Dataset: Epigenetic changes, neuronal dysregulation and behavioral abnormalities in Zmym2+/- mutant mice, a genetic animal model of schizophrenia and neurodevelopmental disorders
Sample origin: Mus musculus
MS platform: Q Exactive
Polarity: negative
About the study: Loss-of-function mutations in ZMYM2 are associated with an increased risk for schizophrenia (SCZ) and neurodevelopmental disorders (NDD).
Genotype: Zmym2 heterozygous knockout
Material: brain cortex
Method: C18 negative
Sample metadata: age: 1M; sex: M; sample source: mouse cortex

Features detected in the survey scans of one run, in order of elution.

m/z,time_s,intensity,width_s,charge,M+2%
172.063,1034,5.8e5,1,-,-
213.089,1034,3.6e5,1,-,-
171.067,1034,3.1e5,1,-,-
146.011,1034,1.4e6,2,-,-
110.008,1034,1.0e6,24,-,-
150.001,1034,8.2e5,32,-,-
90.009,1036,2.4e6,1,-,-
145.052,1036,1.7e6,1,-,-
116.025,1036,1.1e6,1,-,-
130.041,1036,9.5e5,1,-,-
137.892,1036,9.4e5,2,-,-
92.025,1036,7.1e5,1,-,-
117.020,1036,7.0e5,1,-,-
118.041,1036,6.5e5,2,-,-
141.020,1036,6.2e5,2,-,-
133.052,1036,5.2e5,1,-,-
120.057,1036,5.1e5,1,-,-
91.030,1036,5.0e5,1,-,-
93.009,1036,4.3e5,1,-,-
132.057,1036,3.3e5,1,-,-
149.977,1036,3.0e5,3,-,-
131.036,1038,1.3e6,1,-,-
145.052,1038,8.0e5,1,-,-
90.009,1038,4.8e5,2,-,-
116.025,1038,3.5e5,2,-,-
107.036,1038,1.8e6,1,-,-
150.991,1038,1.3e6,9,-,-
117.929,1038,9.9e5,5,-,-
137.892,1038,9.0e5,2,-,-
133.052,1038,6.0e5,2,-,-
138.970,1038,5.6e5,9,-,-
130.041,1038,4.9e5,2,-,-
157.052,1038,3.6e5,3,-,-
213.089,1038,2.9e5,2,-,-
107.044,1041,4.5e5,1,-,-
150.012,1041,3.2e5,2,-,-
131.036,1042,7.9e5,1,-,-
465.303,1042,4.2e5,6,-,-
133.052,1042,9.8e5,2,-,-
186.078,1042,4.2e5,2,-,-
121.052,1042,3.5e5,3,-,-
147.068,1042,3.3e5,2,-,-
159.067,1042,3.2e5,2,-,-
158.047,1042,2.7e5,2,-,-
146.011,1042,1.3e6,9,-,-
130.041,1042,9.9e5,2,1,21
172.063,1042,7.2e5,4,1,-
157.052,1042,7.1e5,1,1,-
120.057,1042,6.6e5,2,-,-
213.089,1042,4.5e5,3,-,-
171.067,1042,4.3e5,3,-,-
155.036,1042,3.2e5,2,-,-
132.900,1043,1.3e6,9,-,-
149.989,1043,7.8e5,10,-,-
145.052,1043,1.9e6,2,1,-
83.025,1043,1.7e6,1,1,-
90.010,1043,8.7e5,2,-,-
118.041,1043,6.4e5,2,-,-
92.025,1043,6.3e5,2,-,-
116.025,1043,5.3e5,2,1,-
91.030,1043,5.0e5,2,-,-
132.057,1043,4.6e5,3,-,-
156.012,1044,3.6e5,3,-,-
149.989,1044,8.4e5,9,-,-
107.036,1044,2.1e6,2,-,-
146.011,1045,1.1e6,4,-,-
135.895,1045,2.5e6,3,1,31
123.003,1045,4.4e5,46,-,-
150.013,1045,3.4e5,3,-,-
135.895,1049,2.2e6,4,1,30
132.900,1049,9.3e5,8,-,-
131.036,1050,7.0e5,1,-,-
146.011,1050,1.2e6,14,-,-
132.057,1050,3.0e5,2,-,-
155.036,1051,3.3e5,2,-,-
131.036,1051,2.4e6,1,-,-
107.036,1051,2.3e6,1,1,-
145.052,1051,1.3e6,1,1,-
83.025,1051,8.6e5,3,-,-
130.041,1051,7.3e5,2,1,-
116.025,1051,6.3e5,1,-,-
157.052,1051,5.9e5,2,1,-
172.063,1051,5.5e5,2,-,-
133.052,1051,5.3e5,2,-,-
92.025,1051,4.8e5,1,-,-
120.057,1051,4.5e5,2,-,-
118.041,1051,4.1e5,1,-,-
91.030,1051,3.4e5,2,-,-
186.078,1051,3.2e5,3,-,-
171.067,1051,2.8e5,3,-,-
159.067,1051,2.5e5,2,-,-
135.895,1052,1.9e6,4,1,30
149.988,1052,6.9e5,4,-,-
149.989,1052,6.9e5,6,-,-
150.004,1052,3.0e5,2,-,-
107.036,1053,2.0e6,1,-,-
131.036,1053,1.3e6,1,1,-
83.025,1053,1.0e6,1,-,-
145.052,1053,8.9e5,1,-,-
90.009,1053,6.8e5,1,-,-
149.989,1053,5.0e5,2,-,-
133.052,1053,4.8e5,1,-,-
149.976,1053,3.0e5,1,-,-
92.025,1053,2.9e5,1,-,-
118.041,1053,2.9e5,1,-,-
91.030,1053,2.8e5,1,-,-
116.025,1053,2.7e5,1,-,-
130.041,1054,5.2e5,1,-,-
157.052,1054,4.2e5,1,-,-
172.063,1054,3.4e5,1,-,-
120.057,1054,3.3e5,1,-,-
625.515,1055,1.1e6,9,1,-
622.541,1055,4.9e5,6,-,-
145.052,1055,1.2e6,1,-,-
133.052,1055,7.0e5,1,-,-
130.041,1055,5.8e5,1,-,-
90.009,1055,5.1e5,1,-,-
172.063,1055,4.9e5,1,-,-
120.057,1055,4.7e5,1,-,-
118.041,1055,4.5e5,1,-,-
92.025,1055,4.1e5,1,-,-
121.052,1055,3.2e5,1,-,-
91.030,1055,3.1e5,2,-,-
213.089,1055,3.0e5,1,-,-
186.078,1055,2.8e5,2,-,-
158.047,1055,2.8e5,2,-,-
147.068,1055,2.7e5,1,-,-
90.009,1056,8.2e5,1,-,-
116.025,1056,5.9e5,1,-,-
130.041,1056,4.8e5,1,-,-
141.020,1056,3.8e5,2,-,-
156.012,1056,3.2e5,2,-,-
92.025,1056,2.7e5,1,-,-
149.989,1057,7.4e5,3,-,-
135.895,1057,1.8e6,9,1,-
150.011,1057,3.0e5,2,-,-
130.041,1058,6.1e5,1,1,-
213.078,1058,4.9e5,2,-,-
157.052,1058,4.9e5,1,-,-
120.057,1058,3.8e5,1,-,-
172.063,1058,3.8e5,1,-,-
171.067,1058,2.8e5,1,-,-
107.036,1058,2.3e6,1,1,-
145.052,1058,8.9e5,1,-,-
90.009,1058,6.0e5,1,-,-
149.976,1058,4.0e5,3,-,-
132.057,1058,3.0e5,3,-,-
118.041,1058,3.0e5,1,-,-
116.025,1058,2.8e5,1,-,-
150.991,1059,1.0e6,8,-,-
131.036,1059,9.5e5,1,-,-
145.052,1059,4.8e5,1,-,-
90.010,1059,3.6e5,1,-,-
133.052,1059,3.0e5,1,-,-
130.041,1059,2.6e5,1,-,-
149.988,1060,8.7e5,2,-,-
149.989,1060,7.2e5,4,-,-
149.984,1060,3.2e5,1,-,-
131.036,1062,1.2e6,1,-,-
145.052,1062,5.0e5,1,-,-
146.011,1062,9.6e5,2,-,-
107.036,1062,1.7e6,2,1,8
131.036,1063,2.2e6,1,1,-
145.052,1063,1.4e6,1,1,-
90.009,1063,9.9e5,1,-,-
107.044,1063,9.5e5,1,-,-
130.041,1063,7.9e5,1,-,-
83.025,1063,7.2e5,2,-,-
116.025,1063,7.1e5,2,-,-
157.052,1063,6.8e5,1,-,-
172.063,1063,6.0e5,1,1,-
118.041,1063,4.9e5,1,-,-
92.025,1063,4.3e5,1,-,-
133.052,1063,3.9e5,2,-,-
91.030,1063,3.8e5,1,-,-
120.057,1063,3.8e5,1,-,-
141.020,1063,3.5e5,2,-,-
117.021,1063,3.3e5,3,-,-
132.057,1063,3.2e5,1,-,-
143.036,1063,3.1e5,2,-,-
184.062,1063,2.7e5,2,-,-
147.068,1063,2.6e5,1,-,-
186.078,1063,2.6e5,1,-,-
158.047,1063,2.6e5,2,-,-
171.067,1063,2.5e5,1,-,-
311.295,1064,1.3e6,8,1,-
131.036,1064,2.3e6,1,1,-
130.041,1064,9.4e5,1,-,-
141.020,1064,7.9e5,2,-,-
116.025,1064,7.5e5,1,-,-
157.052,1064,7.0e5,1,-,-
155.036,1064,5.7e5,2,-,-
143.036,1064,3.3e5,1,-,-
171.067,1064,3.2e5,1,-,-
172.063,1065,4.2e5,1,-,-
120.057,1065,3.7e5,1,-,-
213.089,1065,3.5e5,1,-,-
135.895,1066,1.3e6,2,1,36
146.011,1066,1.2e6,3,-,-
149.988,1066,8.6e5,3,-,-
149.988,1066,8.1e5,6,-,-
139.015,1066,4.2e5,46,-,-
107.036,1066,8.9e5,1,-,-
83.025,1066,6.9e5,2,-,-
135.895,1068,1.5e6,2,-,-
146.011,1068,1.1e6,2,-,-
337.311,1068,1.5e6,10,1,-
131.036,1068,1.4e6,1,1,-
145.052,1068,8.6e5,1,-,-
133.052,1068,5.2e5,2,-,-
90.009,1068,4.9e5,1,-,-
130.041,1068,4.8e5,2,-,-
157.052,1068,3.7e5,2,-,-
120.057,1068,3.3e5,2,-,-
92.025,1068,3.2e5,1,-,-
91.030,1068,3.1e5,1,-,-
172.063,1068,3.0e5,2,-,-
118.041,1068,2.9e5,1,-,-
116.025,1068,2.5e5,2,-,-
107.036,1069,4.6e5,1,-,-
146.011,1069,1.1e6,3,-,-
149.988,1069,7.0e5,5,-,-
137.892,1069,4.2e5,2,-,-
149.977,1069,2.5e5,1,-,-
131.036,1074,3.6e5,1,-,-
130.041,1074,4.5e5,2,-,-
157.052,1074,4.0e5,1,-,-
172.063,1074,3.6e5,1,-,-
120.057,1074,2.9e5,3,-,-
156.012,1074,2.6e5,3,-,-
134.000,1074,2.1e6,25,-,-
135.895,1074,1.3e6,7,-,-
146.011,1074,1.1e6,8,-,-
150.991,1074,1.0e6,11,-,-
110.008,1074,8.9e5,21,-,-
83.025,1074,6.2e5,3,-,-
89.024,1074,5.9e5,51,-,-
121.029,1074,4.7e5,14,-,-
139.015,1074,4.0e5,13,1,-
137.892,1075,3.9e5,25,-,-
107.036,1076,6.2e5,3,1,-
135.895,1077,1.1e6,2,-,-
90.009,1079,2.6e5,1,-,-
107.036,1079,1.9e6,1,-,-
131.036,1079,1.6e6,1,-,-
145.052,1079,9.5e5,2,-,-
107.044,1079,6.4e5,1,-,-
130.041,1079,4.6e5,2,-,-
157.052,1079,4.4e5,2,-,-
118.041,1079,3.9e5,2,-,-
172.063,1079,3.5e5,2,-,-
133.052,1079,3.4e5,1,-,-
92.025,1079,3.1e5,1,-,-
120.057,1079,2.9e5,1,-,-
150.013,1080,3.5e5,2,-,-
149.988,1080,5.3e5,6,-,-
131.036,1081,6.6e5,1,-,-
107.036,1082,1.6e6,1,-,-
90.009,1082,6.0e5,1,-,-
130.041,1082,4.1e5,2,-,-
131.036,1083,2.6e6,1,-,-
107.036,1083,2.0e6,1,1,1
90.009,1083,1.5e6,1,-,-
145.052,1083,1.3e6,1,1,-
130.041,1083,8.9e5,1,-,-
116.025,1083,8.1e5,1,-,-
83.025,1083,7.6e5,1,-,-
157.052,1083,7.5e5,1,-,-
172.063,1083,6.3e5,2,-,-
92.025,1083,4.9e5,1,-,-
120.057,1083,4.8e5,1,-,-
117.020,1083,4.7e5,1,-,-
118.041,1083,4.6e5,1,-,-
133.052,1083,4.5e5,1,-,-
155.036,1083,3.9e5,3,-,-
213.089,1083,3.7e5,2,-,-
171.067,1083,3.7e5,2,-,-
132.057,1083,3.5e5,1,-,-
91.030,1083,3.5e5,1,-,-
159.067,1083,2.7e5,1,-,-
121.052,1083,2.6e5,2,-,-
158.047,1083,2.6e5,2,-,-
150.991,1084,9.2e5,5,-,-
149.988,1084,6.0e5,7,-,-
135.895,1084,1.0e6,6,-,-
146.011,1084,1.0e6,9,-,-
172.063,1084,3.8e5,1,-,-
118.041,1084,3.5e5,1,-,-
90.009,1085,1.6e6,1,-,-
107.036,1085,1.2e6,1,-,-
145.052,1085,8.5e5,2,-,-
92.025,1085,5.7e5,2,-,-
116.025,1085,5.2e5,1,-,-
130.041,1085,5.0e5,1,-,-
157.052,1085,3.2e5,1,-,-
91.030,1085,2.8e5,2,-,-
150.991,1086,9.4e5,2,-,-
149.989,1086,6.9e5,3,-,-
90.009,1087,4.5e5,1,-,-
116.025,1087,2.6e5,1,-,-
133.999,1088,1.8e6,3,-,-
135.895,1088,1.1e6,2,-,-
149.989,1088,6.9e5,10,-,-
83.025,1089,7.7e5,1,-,-
107.036,1089,6.9e5,1,-,-
131.036,1089,3.9e5,1,-,-
133.052,1089,2.8e5,1,-,-
90.009,1090,5.4e5,1,-,-
131.036,1090,4.2e5,1,-,-
135.895,1091,9.6e5,1,-,-
107.036,1091,3.7e5,2,-,-
149.976,1091,2.9e5,5,-,-
131.036,1093,3.9e5,2,-,-
158.939,1094,2.4e6,16,-,-
133.999,1094,2.2e6,5,-,-
135.895,1094,1.2e6,5,-,-
146.011,1094,1.1e6,7,-,-
150.991,1094,1.0e6,7,-,-
121.029,1094,4.7e5,13,-,-
463.327,1094,4.1e5,5,1,-
117.929,1094,4.1e5,16,-,-
149.989,1095,7.2e5,5,-,-
83.025,1095,5.9e5,2,-,-
107.036,1095,4.4e5,3,-,-
146.011,1096,1.0e6,4,-,-
150.991,1096,9.7e5,11,-,-
134.000,1097,2.0e6,6,-,-
135.895,1097,1.1e6,2,-,-
149.989,1097,8.3e5,4,-,-
141.017,1097,6.0e5,28,1,-
133.052,1099,3.0e5,1,-,-
107.036,1100,1.3e6,1,-,-
131.036,1100,9.4e5,1,-,-
145.052,1100,5.7e5,1,-,-
172.063,1100,2.6e5,2,-,-
131.036,1101,9.7e5,1,1,-
149.988,1101,7.0e5,8,-,-
130.041,1101,4.0e5,1,-,-
135.895,1101,8.3e5,3,-,-
107.044,1101,3.4e5,2,-,-
150.013,1102,3.1e5,2,-,-
133.052,1102,2.9e5,2,-,-
107.036,1102,4.9e5,1,-,-
136.892,1102,2.2e6,3,-,-
131.036,1102,3.5e5,1,-,-
110.008,1104,7.0e5,2,-,-
107.036,1105,2.1e6,1,-,-
131.036,1105,1.8e6,1,-,-
145.052,1105,9.3e5,1,1,-
83.025,1105,8.1e5,1,-,-
90.009,1105,5.4e5,1,-,-
130.041,1105,5.1e5,1,-,-
120.057,1105,4.6e5,1,-,-
157.052,1105,4.4e5,1,-,-
172.063,1105,4.1e5,1,-,-
118.041,1105,3.4e5,1,-,-
116.025,1105,3.0e5,1,-,-
91.030,1105,2.9e5,1,-,-
132.057,1105,2.8e5,1,-,-
92.025,1105,2.6e5,1,-,-
136.892,1106,2.1e6,2,-,-
133.999,1107,1.8e6,6,-,-
131.036,1107,1.6e6,1,1,-
107.036,1107,1.0e6,1,-,-
150.991,1107,8.6e5,1,-,-
145.052,1107,6.5e5,1,-,-
130.041,1107,5.4e5,1,-,-
90.009,1107,4.9e5,1,-,-
107.044,1107,4.7e5,1,-,-
157.052,1107,4.1e5,1,-,-
120.057,1107,4.0e5,1,-,-
133.052,1107,3.8e5,1,-,-
172.063,1107,3.8e5,1,-,-
171.067,1107,2.7e5,1,-,-
116.025,1107,2.6e5,1,-,-
136.892,1108,2.6e6,5,-,-
116.928,1108,2.6e6,13,-,-
146.011,1108,1.1e6,20,-,-
110.008,1108,8.4e5,6,-,-
149.988,1108,6.7e5,6,-,-
139.015,1108,3.9e5,27,1,-
131.036,1109,1.5e6,1,-,-
145.052,1109,9.5e5,1,-,-
130.041,1109,4.7e5,1,1,-
172.063,1109,4.4e5,1,-,-
157.052,1109,4.3e5,1,-,-
118.041,1109,3.3e5,1,-,-
116.025,1109,2.7e5,1,-,-
145.052,1109,4.1e5,2,-,-
131.036,1110,3.0e5,1,-,-
106.041,1111,2.0e6,3,-,-
110.008,1111,5.4e5,2,-,-
136.892,1113,2.3e6,2,-,-
110.008,1113,8.7e5,2,-,-
135.895,1113,7.1e5,2,-,-
149.988,1113,7.1e5,7,-,-
131.036,1113,4.8e5,1,-,-
107.036,1113,2.6e5,1,-,-
135.895,1115,7.9e5,2,-,-
136.892,1116,2.3e6,2,-,-
